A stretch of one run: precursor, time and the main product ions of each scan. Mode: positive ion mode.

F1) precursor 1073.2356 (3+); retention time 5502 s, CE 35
498.557: 31; 675.078: 28; 776.123: 33; 862.995: 26; 934.463: 100;
954.085: 27; 999.771: 23; 1022.247: 23; 1031.528: 34; 1032.171: 22;
1033.071: 44; 1057.076: 27; 1084.308: 23; 1220.977: 43; 1255.541: 22;
1257.767: 39; 1262.260: 42; 1356.136: 32; 1371.512: 24; 1436.412: 21;
1562.402: 33; 1591.958: 23

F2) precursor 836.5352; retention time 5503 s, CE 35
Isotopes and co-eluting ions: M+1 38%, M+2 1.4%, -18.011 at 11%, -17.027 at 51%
261.217: 11; 313.296: 42; 314.382: 39; 318.297: 7; 327.151: 6;
335.345: 23; 336.338: 24; 467.126: 6; 490.373: 7; 540.534: 6;
541.315: 19; 542.258: 32; 563.216: 15; 564.209: 24; 573.508: 29;
574.579: 100; 591.164: 18; 592.296: 61; 784.514: 17; 802.428: 65;
819.934: 93; 820.583: 55

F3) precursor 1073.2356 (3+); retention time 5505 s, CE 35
322.176: 40; 774.338: 66; 806.059: 37; 835.005: 32; 910.546: 31;
990.539: 45; 1000.573: 37; 1025.477: 42; 1033.367: 45; 1056.118: 77;
1057.401: 100; 1220.998: 46; 1221.913: 55; 1235.834: 58; 1257.532: 38;
1293.990: 53; 1348.901: 38; 1392.494: 31; 1396.737: 39; 1406.569: 37;
1473.925: 34; 1794.056: 37

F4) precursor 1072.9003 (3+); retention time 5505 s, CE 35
432.578: 35; 498.516: 69; 626.695: 43; 699.503: 41; 742.731: 29;
885.316: 30; 960.434: 80; 962.410: 54; 999.438: 48; 1024.618: 31;
1031.205: 41; 1056.061: 30; 1128.497: 59; 1180.601: 40; 1217.031: 56;
1218.422: 53; 1221.058: 33; 1355.028: 100; 1363.494: 94; 1447.480: 46;
1515.188: 41; 1918.302: 40

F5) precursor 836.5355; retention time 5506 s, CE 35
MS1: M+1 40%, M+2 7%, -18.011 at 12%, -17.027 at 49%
262.217: 8; 313.294: 77; 335.359: 27; 336.373: 24; 541.144: 29;
542.391: 31; 563.303: 24; 564.241: 34; 573.580: 30; 574.505: 100;
576.307: 10; 591.286: 30; 592.419: 100; 609.293: 13; 616.453: 9;
657.464: 7; 748.482: 10; 766.416: 17; 784.372: 31; 802.332: 60;
819.908: 91; 820.564: 59

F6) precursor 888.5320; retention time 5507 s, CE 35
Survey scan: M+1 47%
469.338: 5; 511.327: 6; 529.403: 100; 631.132: 3; 637.518: 7;
655.410: 7; 673.488: 45; 691.306: 19; 835.212: 10; 852.150: 7

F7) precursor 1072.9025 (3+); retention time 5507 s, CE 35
497.552: 76; 774.449: 73; 775.973: 47; 873.389: 47; 960.801: 96;
1027.445: 94; 1033.251: 55; 1054.147: 77; 1082.954: 42; 1128.145: 100;
1221.107: 71; 1234.410: 65; 1247.260: 67; 1254.934: 91; 1256.206: 60;
1259.763: 46; 1293.099: 54; 1312.136: 53; 1349.202: 50; 1356.344: 83;
1363.627: 93; 1691.469: 74

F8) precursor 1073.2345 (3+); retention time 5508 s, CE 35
675.687: 80; 773.953: 69; 845.528: 43; 884.939: 97; 934.809: 44;
1000.334: 66; 1000.969: 45; 1031.201: 68; 1056.067: 74; 1092.330: 56;
1127.429: 68; 1128.791: 74; 1217.844: 65; 1221.311: 100; 1221.939: 54;
1235.628: 63; 1257.137: 65; 1259.937: 47; 1349.072: 73; 1405.590: 60;
1471.440: 55; 1908.579: 49

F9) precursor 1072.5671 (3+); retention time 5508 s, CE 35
375.535: 22; 496.344: 100; 497.322: 92; 530.074: 33; 634.345: 20;
885.064: 47; 892.759: 28; 909.084: 87; 928.912: 22; 962.290: 17;
1000.576: 68; 1002.001: 34; 1012.649: 20; 1025.888: 51; 1037.748: 22;
1219.940: 18; 1221.185: 44; 1234.501: 48; 1259.649: 24; 1357.055: 46;
1397.449: 26; 1793.124: 17

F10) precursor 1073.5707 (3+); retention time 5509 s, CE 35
497.183: 43; 685.031: 38; 774.343: 36; 775.350: 33; 826.901: 31;
846.055: 61; 926.117: 31; 1018.109: 38; 1032.332: 45; 1033.264: 32;
1057.302: 36; 1127.475: 45; 1221.236: 62; 1222.840: 61; 1235.861: 51;
1248.150: 37; 1256.282: 46; 1257.149: 60; 1293.607: 40; 1341.864: 35;
1357.664: 44; 1406.540: 100

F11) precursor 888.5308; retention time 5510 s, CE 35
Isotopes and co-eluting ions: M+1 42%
385.045: 3; 405.388: 3; 419.509: 3; 437.418: 3; 455.458: 5;
511.428: 19; 529.414: 100; 637.462: 7; 655.515: 10; 660.616: 3;
673.344: 71; 691.366: 10; 798.893: 7; 852.473: 9

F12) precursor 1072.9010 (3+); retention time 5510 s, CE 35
503.509: 80; 585.429: 61; 836.087: 91; 1000.128: 67; 1001.181: 100;
1012.740: 52; 1031.072: 82; 1032.311: 89; 1033.564: 76; 1056.527: 52;
1093.020: 78; 1219.874: 53; 1220.932: 53; 1221.840: 65; 1270.691: 67;
1293.160: 73; 1348.791: 94; 1405.152: 91; 1461.248: 72; 1546.642: 57;
1693.058: 75; 1751.857: 57

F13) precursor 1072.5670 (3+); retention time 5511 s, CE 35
403.337: 17; 420.451: 20; 475.307: 9; 496.354: 100; 497.647: 75;
498.373: 9; 716.102: 17; 776.659: 15; 834.796: 14; 868.413: 11;
884.150: 12; 908.509: 26; 916.207: 11; 925.035: 17; 962.571: 18;
970.552: 22; 1103.487: 17; 1219.929: 10; 1390.406: 12; 1420.778: 10;
1545.074: 11; 1820.631: 20

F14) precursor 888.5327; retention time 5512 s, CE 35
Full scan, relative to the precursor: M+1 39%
335.323: 8; 415.152: 3; 437.451: 5; 455.343: 3; 511.475: 6;
529.429: 100; 547.436: 3; 603.283: 4; 637.422: 4; 655.287: 5;
673.365: 64; 691.388: 10; 835.399: 5

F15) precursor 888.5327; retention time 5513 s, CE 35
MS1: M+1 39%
330.084: 6; 372.751: 16; 399.146: 7; 444.712: 8; 502.872: 6;
511.452: 13; 529.501: 50; 530.443: 100; 547.607: 6; 551.225: 9;
570.603: 6; 656.193: 13; 673.549: 6; 674.321: 36; 692.397: 18;
715.682: 6; 723.339: 10; 727.610: 16; 754.080: 6; 853.380: 11;
854.365: 22; 871.376: 6

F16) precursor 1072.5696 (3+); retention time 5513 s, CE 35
496.541: 100; 498.389: 17; 579.582: 20; 600.526: 29; 657.560: 24;
775.342: 27; 779.145: 82; 824.466: 24; 842.808: 30; 895.961: 22;
908.520: 20; 980.664: 23; 1000.760: 22; 1033.605: 37; 1080.433: 28;
1083.889: 23; 1212.035: 18; 1217.356: 30; 1220.019: 20; 1300.915: 41;
1404.190: 57; 1822.894: 26

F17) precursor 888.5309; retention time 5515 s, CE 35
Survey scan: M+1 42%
283.259: 8; 307.335: 9; 315.941: 8; 318.103: 9; 438.513: 26;
502.484: 10; 529.665: 61; 530.571: 100; 593.200: 17; 644.958: 11;
655.664: 18; 674.293: 39; 692.093: 11; 703.828: 10; 727.789: 18;
748.305: 6; 754.239: 9; 775.530: 9; 801.074: 7; 803.776: 12;
836.525: 11; 853.251: 6

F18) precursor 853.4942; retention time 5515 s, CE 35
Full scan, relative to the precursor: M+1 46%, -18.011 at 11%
242.954: 40; 268.315: 20; 348.415: 36; 379.182: 43; 401.165: 30;
421.413: 100; 439.421: 60; 476.312: 39; 501.348: 30; 518.389: 34;
523.489: 27; 532.695: 23; 565.529: 22; 598.509: 70; 651.343: 35;
683.724: 78; 693.375: 59; 706.996: 46; 708.834: 78; 783.135: 76;
783.789: 22; 836.922: 59

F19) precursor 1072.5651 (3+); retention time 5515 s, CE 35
774.370: 27; 775.387: 54; 1000.608: 37; 1032.433: 31; 1033.372: 71;
1055.378: 55; 1057.259: 32; 1092.552: 76; 1128.515: 33; 1217.060: 31;
1217.757: 31; 1256.559: 41; 1313.312: 41; 1348.226: 48; 1349.443: 31;
1357.174: 100; 1363.764: 71; 1392.662: 38; 1397.053: 28; 1405.867: 31;
1447.989: 28; 1470.987: 44

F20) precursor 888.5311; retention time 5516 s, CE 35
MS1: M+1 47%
417.213: 4; 456.538: 5; 462.395: 14; 487.106: 5; 511.404: 8;
512.386: 13; 513.164: 4; 529.350: 35; 530.294: 100; 551.251: 5;
554.607: 7; 572.244: 6; 611.528: 7; 637.331: 4; 647.681: 9;
656.245: 21; 674.378: 48; 691.965: 30; 773.639: 6; 775.453: 5;
829.418: 10; 852.541: 4

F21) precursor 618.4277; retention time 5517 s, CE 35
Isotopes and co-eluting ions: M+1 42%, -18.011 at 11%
208.021: 13; 221.124: 25; 225.052: 27; 233.165: 21; 237.156: 22;
247.280: 14; 255.052: 43; 270.129: 14; 275.300: 17; 287.209: 17;
299.060: 20; 311.353: 20; 337.268: 24; 349.257: 14; 365.440: 13;
383.413: 22; 401.447: 24; 414.343: 15; 490.294: 30; 567.299: 25;
582.396: 100; 600.397: 93

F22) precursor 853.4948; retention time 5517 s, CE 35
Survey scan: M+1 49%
468.494: 26; 488.150: 26; 499.481: 32; 505.286: 19; 508.109: 37;
529.903: 31; 552.407: 32; 556.566: 24; 612.121: 59; 619.515: 39;
638.612: 30; 656.033: 22; 674.842: 22; 679.546: 38; 683.040: 71;
695.180: 21; 782.625: 100; 801.808: 28; 812.131: 21; 819.581: 40;
836.409: 21; 837.654: 35

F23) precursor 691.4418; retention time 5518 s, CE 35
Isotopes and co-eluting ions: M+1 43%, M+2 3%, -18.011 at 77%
208.997: 12; 261.317: 18; 337.359: 15; 339.359: 15; 341.186: 10;
351.109: 12; 411.156: 19; 413.231: 16; 443.382: 14; 449.080: 7;
459.323: 10; 505.465: 16; 511.584: 16; 527.541: 10; 529.566: 100;
531.211: 13; 547.597: 27; 589.759: 8; 631.310: 7; 637.425: 35;
655.550: 79; 673.480: 98

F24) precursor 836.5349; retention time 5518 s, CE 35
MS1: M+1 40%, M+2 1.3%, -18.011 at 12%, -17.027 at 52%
261.270: 6; 313.249: 53; 317.219: 6; 335.240: 45; 467.187: 7;
539.247: 6; 541.197: 36; 562.375: 3; 563.313: 31; 573.444: 81;
575.553: 8; 591.365: 79; 592.693: 6; 593.535: 3; 615.615: 5;
665.460: 4; 747.400: 4; 765.197: 8; 783.273: 13; 801.338: 50;
818.597: 21; 819.278: 100

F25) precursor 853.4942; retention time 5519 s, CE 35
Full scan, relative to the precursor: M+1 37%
269.191: 21; 335.418: 32; 346.904: 23; 409.741: 24; 421.391: 73;
439.284: 32; 487.041: 21; 505.377: 100; 529.441: 17; 545.335: 22;
551.673: 47; 578.850: 28; 623.257: 26; 635.293: 31; 655.698: 50;
679.147: 26; 691.491: 39; 721.035: 45; 723.581: 22; 733.599: 44;
780.610: 25; 793.739: 40

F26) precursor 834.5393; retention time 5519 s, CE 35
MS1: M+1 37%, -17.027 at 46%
261.128: 5; 299.339: 4; 313.338: 53; 317.354: 9; 335.235: 27;
369.091: 4; 433.055: 4; 465.166: 7; 469.264: 4; 539.275: 39;
561.384: 24; 573.476: 100; 590.821: 8; 591.432: 53; 608.079: 6;
681.608: 5; 745.332: 15; 763.265: 11; 781.453: 16; 799.480: 35;
816.631: 18; 817.391: 71

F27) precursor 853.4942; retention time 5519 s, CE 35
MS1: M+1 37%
294.124: 20; 314.810: 68; 382.413: 61; 422.933: 28; 446.167: 26;
501.813: 26; 507.559: 23; 546.706: 20; 558.224: 36; 611.399: 30;
634.125: 39; 657.535: 38; 674.245: 24; 690.621: 42; 692.461: 64;
724.609: 46; 734.603: 36; 748.687: 29; 782.629: 41; 796.170: 20;
836.555: 80; 837.411: 100

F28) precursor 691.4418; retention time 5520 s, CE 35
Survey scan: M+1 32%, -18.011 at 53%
267.336: 12; 268.928: 5; 285.187: 5; 333.701: 5; 335.328: 9;
337.310: 22; 353.141: 8; 411.304: 5; 413.387: 16; 443.326: 13;
511.326: 7; 527.494: 13; 529.431: 58; 531.489: 6; 545.352: 5;
547.458: 27; 617.549: 5; 619.518: 11; 631.560: 5; 637.563: 32;
655.370: 27; 673.341: 100

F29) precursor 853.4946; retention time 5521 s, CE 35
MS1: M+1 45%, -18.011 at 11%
331.410: 23; 370.437: 21; 421.427: 100; 469.183: 28; 474.996: 34;
477.317: 15; 487.671: 37; 497.473: 16; 503.105: 29; 505.158: 95;
531.478: 23; 557.220: 30; 561.617: 29; 580.601: 18; 653.499: 29;
656.426: 40; 683.353: 25; 765.515: 59; 779.365: 19; 782.284: 20;
808.267: 27; 835.596: 63

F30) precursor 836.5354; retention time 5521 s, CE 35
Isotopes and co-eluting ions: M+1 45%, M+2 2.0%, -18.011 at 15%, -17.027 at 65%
261.300: 5; 313.230: 63; 314.321: 4; 317.391: 4; 335.217: 42;
337.199: 4; 353.148: 4; 453.268: 4; 467.255: 10; 489.111: 5;
541.193: 46; 563.224: 28; 573.451: 97; 575.461: 9; 591.298: 83;
747.265: 5; 765.440: 7; 783.451: 18; 800.782: 11; 801.498: 40;
818.573: 12; 819.266: 100

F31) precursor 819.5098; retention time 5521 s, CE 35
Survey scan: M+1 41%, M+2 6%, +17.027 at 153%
313.338: 31; 335.371: 20; 435.239: 3; 541.273: 20; 563.143: 15;
573.602: 28; 591.284: 100; 615.426: 5; 681.619: 5; 747.410: 21;
765.228: 8; 783.424: 15; 801.456: 59

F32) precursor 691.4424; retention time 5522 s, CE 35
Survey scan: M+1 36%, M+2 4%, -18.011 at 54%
261.257: 6; 267.192: 9; 333.351: 7; 337.322: 10; 339.186: 8;
369.443: 7; 387.398: 7; 411.123: 6; 413.366: 21; 437.391: 9;
443.383: 7; 473.400: 8; 529.437: 60; 545.440: 11; 547.378: 11;
553.431: 6; 583.482: 7; 613.528: 8; 619.414: 9; 655.399: 38;
672.861: 10; 673.539: 100

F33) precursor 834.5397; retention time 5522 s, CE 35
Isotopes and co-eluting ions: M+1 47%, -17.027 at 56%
243.199: 4; 313.248: 56; 317.340: 6; 335.310: 46; 539.170: 45;
561.265: 23; 573.511: 96; 590.623: 4; 591.312: 78; 608.354: 4;
615.503: 4; 745.613: 5; 763.481: 4; 781.492: 13; 799.313: 35;
817.245: 100

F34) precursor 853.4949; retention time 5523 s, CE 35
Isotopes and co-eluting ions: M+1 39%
252.815: 17; 337.264: 15; 421.435: 54; 439.496: 76; 489.371: 27;
505.338: 100; 551.251: 28; 552.119: 31; 560.789: 34; 583.437: 38;
607.493: 34; 623.483: 17; 634.531: 22; 654.726: 31; 673.336: 18;
679.663: 20; 691.623: 23; 719.350: 32; 791.432: 29; 794.269: 20;
809.745: 32; 835.230: 28

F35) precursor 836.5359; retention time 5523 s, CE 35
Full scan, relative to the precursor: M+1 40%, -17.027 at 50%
243.154: 3; 261.168: 6; 313.287: 63; 331.263: 3; 335.359: 34;
337.405: 6; 353.271: 4; 467.177: 5; 539.199: 4; 540.609: 4;
541.303: 28; 563.398: 23; 573.480: 93; 575.596: 8; 591.310: 82;
765.452: 5; 782.685: 3; 783.493: 14; 801.366: 40; 818.637: 20;
819.292: 100

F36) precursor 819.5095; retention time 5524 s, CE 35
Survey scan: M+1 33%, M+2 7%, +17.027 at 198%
261.163: 7; 313.302: 26; 317.374: 7; 335.363: 15; 353.409: 7;
453.160: 4; 467.142: 6; 541.406: 21; 563.231: 16; 573.527: 31;
581.331: 3; 591.392: 100; 593.402: 4; 681.765: 3; 747.257: 11;
765.425: 8; 783.263: 12; 800.893: 10; 801.527: 56

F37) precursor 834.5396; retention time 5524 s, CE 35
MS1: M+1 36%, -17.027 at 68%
261.317: 7; 313.252: 62; 317.331: 5; 335.314: 49; 353.159: 5;
451.189: 9; 465.429: 7; 487.205: 10; 539.279: 39; 543.096: 6;
561.255: 37; 572.990: 12; 573.591: 100; 591.249: 76; 665.882: 5;
693.729: 5; 745.373: 5; 763.390: 6; 781.511: 23; 799.384: 46;
816.754: 30; 817.434: 91

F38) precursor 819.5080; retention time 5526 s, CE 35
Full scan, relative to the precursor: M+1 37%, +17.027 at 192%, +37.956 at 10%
313.328: 34; 317.230: 8; 335.273: 22; 353.427: 4; 509.420: 4;
541.358: 17; 563.320: 11; 573.361: 26; 575.479: 3; 581.026: 4;
590.734: 7; 591.343: 100; 593.415: 6; 627.652: 4; 649.357: 4;
681.370: 3; 747.533: 11; 765.457: 10; 783.440: 14; 801.465: 51

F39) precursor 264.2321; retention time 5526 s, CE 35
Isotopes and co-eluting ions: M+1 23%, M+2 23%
109.022: 9; 113.944: 6; 123.119: 5; 135.064: 10; 149.120: 7;
180.089: 3; 205.034: 100; 206.159: 10; 229.024: 4; 246.288: 19;
247.269: 4

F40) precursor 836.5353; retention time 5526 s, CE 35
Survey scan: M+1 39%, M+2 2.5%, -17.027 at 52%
261.312: 7; 313.306: 48; 335.265: 24; 336.164: 13; 541.203: 23;
542.320: 28; 563.181: 7; 564.226: 24; 573.498: 16; 574.609: 78;
591.125: 18; 592.441: 60; 616.237: 4; 682.400: 4; 723.802: 4;
748.324: 7; 766.533: 4; 784.411: 15; 801.998: 11; 802.632: 19;
819.655: 15; 820.398: 100

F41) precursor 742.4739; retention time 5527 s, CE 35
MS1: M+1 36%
285.182: 13; 313.082: 26; 389.465: 21; 439.383: 17; 486.502: 19;
489.434: 15; 510.473: 14; 524.126: 17; 527.370: 36; 545.315: 100;
601.635: 69; 615.463: 16; 623.795: 16; 630.328: 23; 658.453: 13;
689.272: 42; 698.411: 13; 707.030: 20; 711.714: 26; 723.340: 18;
724.359: 27; 725.249: 32

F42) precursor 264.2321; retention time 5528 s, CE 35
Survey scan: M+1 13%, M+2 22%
94.947: 7; 109.146: 10; 123.145: 6; 146.865: 6; 166.108: 3;
188.164: 4; 204.092: 12; 205.124: 100; 217.949: 4; 223.072: 5;
229.006: 4; 236.233: 3; 246.301: 16; 249.115: 3

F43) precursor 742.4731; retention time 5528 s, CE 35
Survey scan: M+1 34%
279.037: 13; 293.265: 16; 342.388: 10; 449.531: 16; 462.749: 10;
509.609: 22; 527.528: 22; 545.351: 100; 563.532: 17; 577.748: 14;
599.396: 13; 601.818: 29; 644.504: 22; 652.525: 12; 657.478: 9;
671.637: 17; 678.027: 10; 689.752: 33; 706.257: 19; 723.487: 15;
724.370: 62; 725.309: 14

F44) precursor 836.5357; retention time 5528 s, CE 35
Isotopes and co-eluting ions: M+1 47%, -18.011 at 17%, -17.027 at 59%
261.239: 10; 262.002: 8; 313.255: 39; 314.390: 27; 317.292: 8;
335.323: 25; 336.335: 17; 540.519: 5; 541.379: 15; 542.287: 22;
563.305: 19; 564.267: 22; 573.503: 16; 574.477: 73; 591.659: 18;
592.490: 56; 682.393: 5; 748.313: 11; 766.398: 5; 784.442: 20;
802.245: 50; 820.117: 100

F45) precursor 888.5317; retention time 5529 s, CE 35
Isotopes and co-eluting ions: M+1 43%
287.350: 11; 513.757: 18; 529.343: 45; 530.238: 26; 531.480: 100;
533.287: 10; 544.239: 18; 548.590: 20; 594.357: 17; 636.488: 12;
639.390: 18; 674.426: 19; 675.404: 32; 692.764: 23; 758.124: 13;
786.194: 12; 805.561: 15; 829.750: 10; 847.546: 16; 853.770: 18;
854.786: 10; 873.085: 16

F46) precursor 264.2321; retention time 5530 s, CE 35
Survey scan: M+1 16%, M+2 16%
95.077: 4; 108.911: 6; 113.867: 5; 123.098: 17; 135.081: 3;
149.093: 18; 180.063: 4; 189.117: 8; 205.117: 100; 206.148: 15;
236.108: 6; 246.186: 15; 248.923: 4

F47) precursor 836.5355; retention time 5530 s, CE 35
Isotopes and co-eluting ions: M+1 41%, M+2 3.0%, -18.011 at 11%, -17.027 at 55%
262.263: 6; 313.296: 37; 314.335: 23; 335.308: 23; 336.371: 24;
541.260: 12; 542.341: 34; 563.202: 15; 564.351: 23; 573.550: 26;
574.578: 77; 576.648: 14; 590.677: 5; 591.350: 14; 592.368: 86;
616.748: 5; 748.349: 7; 766.385: 7; 784.511: 19; 802.401: 61;
819.568: 22; 820.305: 100

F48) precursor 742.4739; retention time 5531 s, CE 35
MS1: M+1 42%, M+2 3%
237.997: 12; 313.012: 10; 365.128: 11; 424.447: 12; 431.816: 16;
451.460: 20; 502.562: 16; 527.175: 13; 527.937: 28; 537.900: 11;
545.377: 100; 569.636: 23; 577.502: 13; 599.677: 18; 600.452: 16;
601.352: 24; 644.651: 14; 671.400: 10; 689.450: 53; 696.713: 9;
706.846: 25; 724.716: 15

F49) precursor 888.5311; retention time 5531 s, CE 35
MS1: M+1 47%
316.022: 18; 439.417: 15; 512.455: 100; 520.440: 46; 529.343: 81;
530.591: 97; 531.515: 48; 560.495: 25; 566.568: 14; 574.648: 38;
576.115: 34; 634.411: 78; 657.428: 24; 674.334: 47; 675.398: 74;
693.583: 95; 728.184: 16; 802.169: 19; 813.195: 30; 854.763: 18;
858.835: 56; 867.598: 36

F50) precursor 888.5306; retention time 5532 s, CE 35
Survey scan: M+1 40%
316.381: 31; 335.010: 22; 353.264: 17; 393.012: 13; 423.350: 19;
500.553: 12; 529.270: 33; 530.032: 20; 530.743: 40; 531.587: 91;
549.720: 33; 597.288: 16; 615.334: 14; 638.591: 17; 660.317: 17;
667.888: 29; 675.147: 100; 692.846: 29; 817.471: 17; 832.674: 12;
854.688: 26; 872.565: 67

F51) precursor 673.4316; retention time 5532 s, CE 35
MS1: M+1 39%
267.156: 6; 269.282: 8; 301.336: 7; 317.387: 6; 339.349: 7;
341.367: 8; 351.251: 13; 369.420: 17; 379.227: 5; 387.254: 6;
395.322: 9; 405.295: 7; 425.196: 6; 443.256: 11; 461.342: 22;
529.620: 8; 569.505: 7; 583.352: 6; 599.428: 6; 619.330: 9;
637.417: 36; 655.347: 100

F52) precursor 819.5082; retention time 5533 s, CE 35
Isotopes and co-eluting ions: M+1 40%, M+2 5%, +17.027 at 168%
261.023: 5; 262.198: 5; 291.191: 4; 313.194: 7; 314.374: 16;
335.188: 10; 336.269: 9; 541.309: 17; 542.120: 8; 546.390: 4;
563.331: 10; 564.258: 15; 573.204: 6; 574.531: 16; 591.330: 19;
592.347: 100; 616.110: 9; 748.221: 5; 761.372: 66; 766.390: 4;
784.485: 6; 802.340: 42

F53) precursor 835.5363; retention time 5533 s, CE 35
313.371: 13; 314.284: 24; 335.294: 16; 336.281: 11; 395.250: 7;
470.367: 9; 539.374: 16; 540.274: 25; 561.199: 12; 562.354: 18;
573.278: 9; 574.484: 78; 591.368: 25; 592.340: 49; 655.522: 7;
673.400: 10; 694.527: 7; 775.708: 10; 782.574: 27; 800.412: 56;
817.494: 14; 818.187: 100

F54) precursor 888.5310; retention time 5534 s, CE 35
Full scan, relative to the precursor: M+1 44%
413.169: 4; 437.700: 9; 501.563: 4; 511.323: 12; 529.475: 100;
552.768: 3; 575.773: 4; 637.605: 9; 655.579: 8; 673.485: 62;
691.257: 13; 835.191: 4; 844.311: 3

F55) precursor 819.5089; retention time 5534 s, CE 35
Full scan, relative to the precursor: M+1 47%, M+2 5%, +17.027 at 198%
261.131: 9; 267.162: 6; 313.315: 11; 314.272: 18; 336.392: 10;
351.102: 4; 353.246: 5; 354.330: 6; 528.590: 4; 541.164: 8;
542.399: 18; 563.342: 10; 564.297: 11; 573.360: 4; 574.442: 44;
592.197: 100; 637.278: 4; 720.124: 4; 748.237: 13; 761.370: 99;
766.485: 14; 802.317: 39

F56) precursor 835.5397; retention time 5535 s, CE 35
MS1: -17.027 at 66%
261.272: 7; 262.234: 7; 313.144: 30; 335.341: 17; 336.345: 12;
539.475: 16; 540.349: 9; 561.671: 12; 562.527: 9; 573.026: 9;
574.283: 41; 591.483: 15; 592.350: 42; 608.978: 9; 637.449: 7;
655.282: 7; 673.270: 9; 764.385: 6; 782.459: 9; 800.414: 34;
817.394: 8; 818.319: 100

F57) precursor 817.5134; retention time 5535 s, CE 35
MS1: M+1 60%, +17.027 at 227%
261.076: 5; 287.102: 3; 313.258: 14; 335.235: 26; 539.341: 18;
561.180: 31; 567.324: 5; 573.512: 30; 591.354: 100; 597.386: 4;
629.624: 3; 659.529: 3; 663.427: 3; 681.839: 3; 745.355: 14;
781.557: 12; 799.382: 41

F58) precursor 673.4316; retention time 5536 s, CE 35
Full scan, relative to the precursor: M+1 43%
248.997: 8; 265.246: 8; 269.284: 15; 301.226: 9; 315.313: 8;
333.276: 7; 335.185: 9; 351.270: 18; 353.343: 10; 357.271: 8;
369.334: 25; 387.396: 13; 395.309: 15; 425.518: 9; 443.412: 24;
461.443: 22; 476.437: 11; 529.407: 14; 613.456: 11; 619.516: 24;
637.506: 63; 655.390: 100

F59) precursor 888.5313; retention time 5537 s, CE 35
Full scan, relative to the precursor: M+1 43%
335.278: 4; 511.369: 8; 529.426: 100; 637.628: 7; 655.266: 5;
660.791: 3; 673.441: 51; 870.416: 4

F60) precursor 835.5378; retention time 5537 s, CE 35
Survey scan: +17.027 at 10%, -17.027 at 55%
313.212: 53; 314.029: 13; 335.263: 21; 336.287: 33; 459.291: 8;
488.288: 11; 539.386: 28; 540.414: 20; 561.389: 8; 562.395: 17;
573.455: 19; 574.603: 94; 591.656: 51; 592.484: 64; 655.538: 12;
673.407: 9; 746.358: 27; 764.209: 8; 782.467: 23; 800.290: 59;
817.780: 37; 818.406: 100

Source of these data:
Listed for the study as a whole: Petroselinum crispum, blank sample
Instrument: LTQ-FT (Thermo Fisher Scientific)
Sample: cultivar: Paramount; tissue: shoot; treatment: greenhouse grown, 34S labeled
Data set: LC-MS analysis of parsley
Accession: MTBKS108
